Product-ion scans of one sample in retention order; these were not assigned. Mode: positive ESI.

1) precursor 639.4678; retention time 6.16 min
Masse 177.1082 Int. 48
Masse 214.1218 Int. 55
Masse 226.9432 Int. 41
Masse 246.1005 Int. 48
Masse 260.1101 Int. 42
Masse 330.8560 Int. 42
Masse 362.2483 Int. 39
Masse 375.2004 Int. 47
Masse 393.2064 Int. 42
Masse 449.1911 Int. 42
Masse 553.3098 Int. 63
Masse 568.2294 Int. 41
Masse 572.2588 Int. 39
Masse 575.1422 Int. 50
Masse 580.2260 Int. 39
Masse 580.2786 Int. 44
Masse 598.2755 Int. 38
Masse 609.2321 Int. 45
Masse 618.5499 Int. 50
Masse 619.4224 Int. 38
Masse 634.4611 Int. 100
Masse 636.4510 Int. 83

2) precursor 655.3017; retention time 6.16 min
Masse 226.9568 Int. 18
Masse 238.9703 Int. 17
Masse 250.1831 Int. 20
Masse 300.9831 Int. 17
Masse 307.2672 Int. 17
Masse 358.2074 Int. 18
Masse 465.2134 Int. 19
Masse 479.0439 Int. 17
Masse 509.2246 Int. 27
Masse 510.2150 Int. 25
Masse 519.1960 Int. 98
Masse 520.2033 Int. 22
Masse 522.1633 Int. 22
Masse 522.2272 Int. 20
Masse 539.2697 Int. 23
Masse 568.2336 Int. 100
Masse 569.2377 Int. 58
Masse 581.2036 Int. 34
Masse 595.2202 Int. 20
Masse 609.9052 Int. 18
Masse 611.2589 Int. 19
Masse 651.4345 Int. 21

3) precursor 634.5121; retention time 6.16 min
Masse 132.0962 Int. 46
Masse 156.0696 Int. 52
Masse 161.1389 Int. 51
Masse 165.0931 Int. 46
Masse 218.0676 Int. 50
Masse 226.9531 Int. 48
Masse 247.2036 Int. 54
Masse 248.1963 Int. 48
Masse 292.2447 Int. 70
Masse 316.9550 Int. 51
Masse 387.7763 Int. 44
Masse 436.7367 Int. 46
Masse 440.0530 Int. 52
Masse 511.3319 Int. 61
Masse 521.8739 Int. 57
Masse 529.3736 Int. 50
Masse 536.4059 Int. 50
Masse 555.3778 Int. 45
Masse 555.7343 Int. 46
Masse 563.3403 Int. 66
Masse 579.7275 Int. 46
Masse 617.4294 Int. 100

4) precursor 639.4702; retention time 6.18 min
Masse 145.9573 Int. 42
Masse 158.9837 Int. 64
Masse 184.1055 Int. 44
Masse 196.0149 Int. 46
Masse 247.1967 Int. 50
Masse 365.1389 Int. 47
Masse 466.7027 Int. 61
Masse 491.7469 Int. 53
Masse 528.2833 Int. 51
Masse 553.2997 Int. 100
Masse 556.3054 Int. 50
Masse 564.2342 Int. 53
Masse 567.2562 Int. 53
Masse 568.2215 Int. 47
Masse 576.8122 Int. 44
Masse 577.2806 Int. 52
Masse 614.8143 Int. 47
Masse 636.4454 Int. 52
Masse 636.6227 Int. 49
Masse 636.9691 Int. 61
Masse 637.3911 Int. 54
Masse 637.4614 Int. 46

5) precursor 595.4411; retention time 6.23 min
Masse 158.9584 Int. 66
Masse 184.1107 Int. 98
Masse 199.0892 Int. 90
Masse 259.1041 Int. 59
Masse 271.1576 Int. 62
Masse 326.8965 Int. 59
Masse 338.9349 Int. 65
Masse 369.2947 Int. 78
Masse 398.3114 Int. 59
Masse 469.2375 Int. 66
Masse 509.2599 Int. 88
Masse 510.2823 Int. 96
Masse 525.3006 Int. 71
Masse 526.8797 Int. 68
Masse 553.2466 Int. 76
Masse 575.4362 Int. 63
Masse 576.1237 Int. 60
Masse 580.7562 Int. 62
Masse 584.2859 Int. 59
Masse 592.4133 Int. 66
Masse 592.4396 Int. 100
Masse 593.3050 Int. 60

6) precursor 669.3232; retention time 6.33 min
Masse 495.2408 Int. 6
Masse 505.2178 Int. 9
Masse 511.2376 Int. 9
Masse 521.2213 Int. 7
Masse 522.2328 Int. 6
Masse 523.2351 Int. 8
Masse 533.2223 Int. 7
Masse 535.1989 Int. 6
Masse 537.2429 Int. 9
Masse 539.2273 Int. 15
Masse 540.2399 Int. 7
Masse 553.2455 Int. 32
Masse 554.2498 Int. 22
Masse 555.2488 Int. 10
Masse 565.2428 Int. 14
Masse 566.2361 Int. 7
Masse 567.2241 Int. 47
Masse 568.2266 Int. 17
Masse 582.2480 Int. 100
Masse 583.2545 Int. 30
Masse 584.2495 Int. 9
Masse 667.2452 Int. 25

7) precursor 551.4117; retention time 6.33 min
Masse 127.0361 Int. 49
Masse 142.0627 Int. 39
Masse 156.0666 Int. 49
Masse 163.1120 Int. 39
Masse 171.0616 Int. 100
Masse 172.0664 Int. 48
Masse 179.1444 Int. 48
Masse 184.1080 Int. 54
Masse 186.0819 Int. 39
Masse 199.1036 Int. 65
Masse 229.0260 Int. 41
Masse 274.1473 Int. 48
Masse 289.6845 Int. 55
Masse 322.2256 Int. 42
Masse 332.1623 Int. 38
Masse 418.8852 Int. 50
Masse 439.7927 Int. 39
Masse 465.2411 Int. 56
Masse 470.9804 Int. 47
Masse 513.2351 Int. 39
Masse 526.0395 Int. 48
Masse 527.0029 Int. 40

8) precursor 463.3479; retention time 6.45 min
Masse 127.0363 Int. 76
Masse 231.8989 Int. 63
Masse 240.9547 Int. 64
Masse 271.0038 Int. 78
Masse 274.9785 Int. 66
Masse 277.9130 Int. 52
Masse 287.0291 Int. 64
Masse 337.1573 Int. 64
Masse 337.2011 Int. 73
Masse 337.8628 Int. 66
Masse 349.8540 Int. 67
Masse 388.9910 Int. 78
Masse 419.1844 Int. 72
Masse 420.1900 Int. 84
Masse 420.2201 Int. 61
Masse 426.2580 Int. 66
Masse 440.2816 Int. 100
Masse 442.2210 Int. 55
Masse 444.8148 Int. 67
Masse 461.1659 Int. 58
Masse 461.2776 Int. 54
Masse 461.3364 Int. 60

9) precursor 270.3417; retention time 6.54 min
Masse 127.1459 Int. 93
Masse 128.9543 Int. 58
Masse 140.9103 Int. 60
Masse 141.0899 Int. 90
Masse 156.9581 Int. 70
Masse 158.9630 Int. 68
Masse 159.9663 Int. 68
Masse 168.1364 Int. 78
Masse 195.0189 Int. 73
Masse 199.1054 Int. 60
Masse 211.9867 Int. 73
Masse 230.1087 Int. 63
Masse 231.1361 Int. 72
Masse 231.9385 Int. 68
Masse 233.1461 Int. 80
Masse 239.0468 Int. 100
Masse 240.1124 Int. 68
Masse 248.1207 Int. 62
Masse 252.1930 Int. 67
Masse 268.2986 Int. 75

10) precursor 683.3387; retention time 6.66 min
Masse 252.1267 Int. 22
Masse 353.2792 Int. 26
Masse 353.9341 Int. 22
Masse 498.2239 Int. 23
Masse 503.2285 Int. 30
Masse 524.2370 Int. 23
Masse 527.2781 Int. 29
Masse 533.2173 Int. 36
Masse 541.2156 Int. 29
Masse 547.2411 Int. 38
Masse 553.2380 Int. 27
Masse 565.2470 Int. 29
Masse 567.2198 Int. 78
Masse 568.2246 Int. 53
Masse 582.2413 Int. 100
Masse 582.3167 Int. 22
Masse 583.2462 Int. 56
Masse 596.2032 Int. 23
Masse 596.7231 Int. 22
Masse 680.4643 Int. 28
Masse 681.2379 Int. 28
Masse 681.4145 Int. 22

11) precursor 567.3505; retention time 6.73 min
Masse 158.9590 Int. 26
Masse 226.9474 Int. 49
Masse 239.1053 Int. 29
Masse 255.9737 Int. 30
Masse 360.8932 Int. 31
Masse 363.9425 Int. 27
Masse 378.7889 Int. 34
Masse 435.2552 Int. 34
Masse 452.8414 Int. 28
Masse 463.9003 Int. 29
Masse 465.2348 Int. 28
Masse 479.2456 Int. 47
Masse 484.2030 Int. 39
Masse 494.2852 Int. 71
Masse 497.1319 Int. 31
Masse 499.8863 Int. 30
Masse 500.2022 Int. 33
Masse 523.2331 Int. 32
Masse 526.2870 Int. 37
Masse 527.7442 Int. 31
Masse 564.3717 Int. 28
Masse 565.3717 Int. 100

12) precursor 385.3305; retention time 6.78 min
Masse 107.9782 Int. 98
Masse 121.0992 Int. 71
Masse 197.1701 Int. 69
Masse 264.1980 Int. 60
Masse 282.1921 Int. 60
Masse 303.1544 Int. 69
Masse 309.1811 Int. 72
Masse 317.1601 Int. 100
Masse 322.9052 Int. 71
Masse 338.2399 Int. 71
Masse 341.2136 Int. 98
Masse 364.6528 Int. 83
Masse 375.1420 Int. 71
Masse 383.1775 Int. 62

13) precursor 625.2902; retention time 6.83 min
Masse 164.9189 Int. 52
Masse 226.9520 Int. 64
Masse 268.9604 Int. 50
Masse 284.1741 Int. 49
Masse 321.2408 Int. 57
Masse 327.2350 Int. 50
Masse 408.8726 Int. 57
Masse 466.2384 Int. 52
Masse 473.9218 Int. 52
Masse 479.1995 Int. 70
Masse 493.2011 Int. 52
Masse 504.2194 Int. 54
Masse 511.8076 Int. 52
Masse 521.2239 Int. 51
Masse 538.2175 Int. 100
Masse 544.0446 Int. 58
Masse 553.2390 Int. 71
Masse 588.8549 Int. 52
Masse 595.3719 Int. 65
Masse 597.2300 Int. 60
Masse 609.4564 Int. 74
Masse 621.7095 Int. 58

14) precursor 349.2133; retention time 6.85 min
Masse 133.0857 Int. 75
Masse 149.0263 Int. 72
Masse 201.1122 Int. 69
Masse 215.1066 Int. 89
Masse 218.1729 Int. 72
Masse 220.1495 Int. 80
Masse 248.9141 Int. 81
Masse 269.2052 Int. 62
Masse 272.2960 Int. 69
Masse 275.1006 Int. 89
Masse 282.9009 Int. 61
Masse 286.1196 Int. 75
Masse 289.1770 Int. 75
Masse 302.8874 Int. 61
Masse 309.0863 Int. 69
Masse 310.1927 Int. 55
Masse 326.1381 Int. 64
Masse 331.1666 Int. 55
Masse 335.0269 Int. 69
Masse 347.1683 Int. 100

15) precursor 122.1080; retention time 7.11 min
Masse 95.0809 Int. 55
Masse 103.0528 Int. 53
Masse 106.0493 Int. 36
Masse 106.0642 Int. 41
Masse 107.0724 Int. 100
Masse 111.9658 Int. 42
Masse 118.0619 Int. 42

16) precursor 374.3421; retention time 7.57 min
Masse 120.0874 Int. 73
Masse 166.0878 Int. 70
Masse 184.1189 Int. 100
Masse 190.9527 Int. 63
Masse 201.1064 Int. 71
Masse 218.9583 Int. 73
Masse 251.1605 Int. 92
Masse 268.2266 Int. 59
Masse 273.9960 Int. 67
Masse 297.1832 Int. 65
Masse 311.1992 Int. 71
Masse 323.0872 Int. 67
Masse 327.2350 Int. 60
Masse 327.8723 Int. 79
Masse 328.2328 Int. 63
Masse 334.9722 Int. 83
Masse 354.1282 Int. 70
Masse 364.1167 Int. 75
Masse 372.1680 Int. 48
Masse 372.1822 Int. 43

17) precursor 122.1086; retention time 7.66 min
Masse 96.0782 Int. 33
Masse 103.9556 Int. 41
Masse 107.0697 Int. 100
Masse 118.9253 Int. 29
Masse 118.9969 Int. 29
Masse 120.0629 Int. 33

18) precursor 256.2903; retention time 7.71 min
Masse 46.0433 Int. 50
Masse 92.0566 Int. 75
Masse 116.1083 Int. 62
Masse 130.1223 Int. 65
Masse 133.1012 Int. 68
Masse 133.9105 Int. 58
Masse 135.1244 Int. 100
Masse 152.1584 Int. 83
Masse 164.1525 Int. 82
Masse 168.1743 Int. 65
Masse 171.1027 Int. 92
Masse 177.9129 Int. 63
Masse 178.9123 Int. 85
Masse 179.1492 Int. 77
Masse 195.9138 Int. 78
Masse 196.9623 Int. 68
Masse 197.1327 Int. 72
Masse 197.9158 Int. 70
Masse 199.0848 Int. 82
Masse 207.0149 Int. 82
Masse 213.9167 Int. 73
Masse 239.2395 Int. 73

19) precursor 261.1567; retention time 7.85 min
Masse 133.9780 Int. 27
Masse 134.9448 Int. 25
Masse 136.1215 Int. 22
Masse 183.0651 Int. 24
Masse 187.0549 Int. 23
Masse 219.0941 Int. 24
Masse 219.8989 Int. 24
Masse 220.9328 Int. 25
Masse 227.0585 Int. 22
Masse 259.0821 Int. 100
Masse 259.1090 Int. 53
Masse 259.1537 Int. 46
Masse 259.2809 Int. 47

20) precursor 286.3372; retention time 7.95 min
Masse 119.0868 Int. 41
Masse 131.1010 Int. 33
Masse 140.1157 Int. 38
Masse 203.0815 Int. 38
Masse 215.0523 Int. 60
Masse 216.9174 Int. 28
Masse 217.1197 Int. 34
Masse 229.0359 Int. 37
Masse 268.3089 Int. 100
Masse 284.2964 Int. 38

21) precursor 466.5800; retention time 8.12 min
Masse 135.0027 Int. 60
Masse 137.1334 Int. 47
Masse 202.0874 Int. 52
Masse 226.9490 Int. 56
Masse 242.2841 Int. 54
Masse 301.1419 Int. 49
Masse 329.0958 Int. 44
Masse 331.0697 Int. 49
Masse 334.8420 Int. 46
Masse 339.9846 Int. 47
Masse 343.1150 Int. 51
Masse 367.2188 Int. 64
Masse 382.1857 Int. 51
Masse 383.1899 Int. 44
Masse 424.9044 Int. 44
Masse 463.2639 Int. 62
Masse 463.7712 Int. 100
Masse 463.8282 Int. 44
Masse 464.2798 Int. 54
Masse 464.3483 Int. 90

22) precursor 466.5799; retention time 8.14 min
Masse 125.1308 Int. 48
Masse 138.0578 Int. 50
Masse 158.9641 Int. 47
Masse 199.0918 Int. 53
Masse 214.9176 Int. 44
Masse 240.2733 Int. 66
Masse 264.9300 Int. 63
Masse 271.3257 Int. 48
Masse 297.1568 Int. 49
Masse 303.9107 Int. 57
Masse 315.1723 Int. 44
Masse 331.1350 Int. 48
Masse 393.8539 Int. 52
Masse 400.4085 Int. 68
Masse 409.6548 Int. 47
Masse 461.9320 Int. 43
Masse 463.2287 Int. 46
Masse 463.2882 Int. 94
Masse 463.7789 Int. 100
Masse 464.2612 Int. 48
Masse 464.2939 Int. 46
Masse 464.7803 Int. 81

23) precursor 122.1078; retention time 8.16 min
Masse 83.1033 Int. 31
Masse 94.0650 Int. 31
Masse 98.0589 Int. 36
Masse 104.0104 Int. 38
Masse 105.9575 Int. 26
Masse 106.0641 Int. 59
Masse 107.0728 Int. 100
Masse 107.0890 Int. 37
Masse 108.0774 Int. 29
Masse 120.0855 Int. 26

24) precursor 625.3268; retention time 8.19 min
Masse 117.0865 Int. 26
Masse 336.9129 Int. 18
Masse 408.2366 Int. 19
Masse 421.2303 Int. 25
Masse 451.2113 Int. 65
Masse 453.2245 Int. 22
Masse 465.2209 Int. 81
Masse 466.2316 Int. 22
Masse 479.2427 Int. 28
Masse 492.2041 Int. 36
Masse 493.2527 Int. 30
Masse 494.2618 Int. 23
Masse 503.2507 Int. 39
Masse 521.2473 Int. 27
Masse 523.2311 Int. 29
Masse 537.2449 Int. 22
Masse 538.2558 Int. 100
Masse 539.2535 Int. 35
Masse 565.2417 Int. 65
Masse 566.2431 Int. 26
Masse 567.2414 Int. 21
Masse 607.2526 Int. 20

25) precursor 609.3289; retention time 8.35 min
Masse 173.0723 Int. 52
Masse 222.1210 Int. 67
Masse 226.9481 Int. 54
Masse 265.9547 Int. 49
Masse 298.2076 Int. 56
Masse 327.0924 Int. 50
Masse 369.2928 Int. 52
Masse 404.9568 Int. 55
Masse 407.1982 Int. 52
Masse 461.2314 Int. 67
Masse 488.2076 Int. 62
Masse 500.2127 Int. 51
Masse 515.2367 Int. 100
Masse 531.2395 Int. 56
Masse 532.2324 Int. 87
Masse 549.2433 Int. 78
Masse 550.2622 Int. 85
Masse 591.2648 Int. 50
Masse 592.8476 Int. 50
Masse 605.7706 Int. 49
Masse 606.5397 Int. 52
Masse 607.3633 Int. 51

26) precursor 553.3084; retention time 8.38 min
Masse 128.9527 Int. 20
Masse 145.0005 Int. 23
Masse 147.1191 Int. 27
Masse 174.0870 Int. 24
Masse 214.1137 Int. 25
Masse 226.9484 Int. 28
Masse 257.1189 Int. 25
Masse 281.9093 Int. 20
Masse 314.8481 Int. 27
Masse 336.9435 Int. 20
Masse 356.9140 Int. 21
Masse 383.8300 Int. 22
Masse 405.1936 Int. 22
Masse 419.1872 Int. 24
Masse 476.0016 Int. 20
Masse 490.8365 Int. 24
Masse 492.5396 Int. 19
Masse 511.1443 Int. 19
Masse 518.3584 Int. 21
Masse 528.5010 Int. 23
Masse 551.2264 Int. 24
Masse 551.3512 Int. 100

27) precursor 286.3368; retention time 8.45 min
Masse 151.8039 Int. 35
Masse 160.1354 Int. 33
Masse 205.9900 Int. 27
Masse 217.9945 Int. 27
Masse 229.0663 Int. 25
Masse 237.2175 Int. 25
Masse 246.9474 Int. 32
Masse 247.0944 Int. 30
Masse 247.8927 Int. 27
Masse 248.2472 Int. 22
Masse 249.1819 Int. 25
Masse 284.2909 Int. 100
Masse 284.3245 Int. 31

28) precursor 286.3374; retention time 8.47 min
Masse 115.0461 Int. 55
Masse 169.0490 Int. 55
Masse 220.9367 Int. 100
Masse 228.2359 Int. 47
Masse 233.9254 Int. 50
Masse 257.1282 Int. 53
Masse 271.1753 Int. 49
Masse 284.1350 Int. 74
Masse 284.2908 Int. 54
Masse 284.3262 Int. 92

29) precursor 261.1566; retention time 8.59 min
Masse 167.8601 Int. 57
Masse 238.2165 Int. 65
Masse 259.0760 Int. 100
Masse 259.1146 Int. 57
Masse 259.2783 Int. 54

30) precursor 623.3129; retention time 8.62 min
Masse 226.9525 Int. 33
Masse 271.1078 Int. 20
Masse 283.2616 Int. 29
Masse 420.2146 Int. 18
Masse 447.2370 Int. 24
Masse 448.2486 Int. 18
Masse 475.2487 Int. 26
Masse 491.2020 Int. 75
Masse 491.2397 Int. 24
Masse 492.2464 Int. 29
Masse 493.2068 Int. 21
Masse 493.2555 Int. 20
Masse 501.2231 Int. 37
Masse 502.2232 Int. 26
Masse 519.2347 Int. 71
Masse 536.2404 Int. 100
Masse 537.2452 Int. 46
Masse 605.2344 Int. 38
Masse 606.2563 Int. 27
Masse 621.3828 Int. 19
Masse 621.4646 Int. 19
Masse 621.7126 Int. 19

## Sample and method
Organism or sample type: Cyanobacteria
Mass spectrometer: maXis
Preparation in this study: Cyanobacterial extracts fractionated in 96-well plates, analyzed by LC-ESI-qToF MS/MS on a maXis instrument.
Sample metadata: method: LC-ESI-qToF MS/MS, maXis
Project: Cyanobacteria
MassIVE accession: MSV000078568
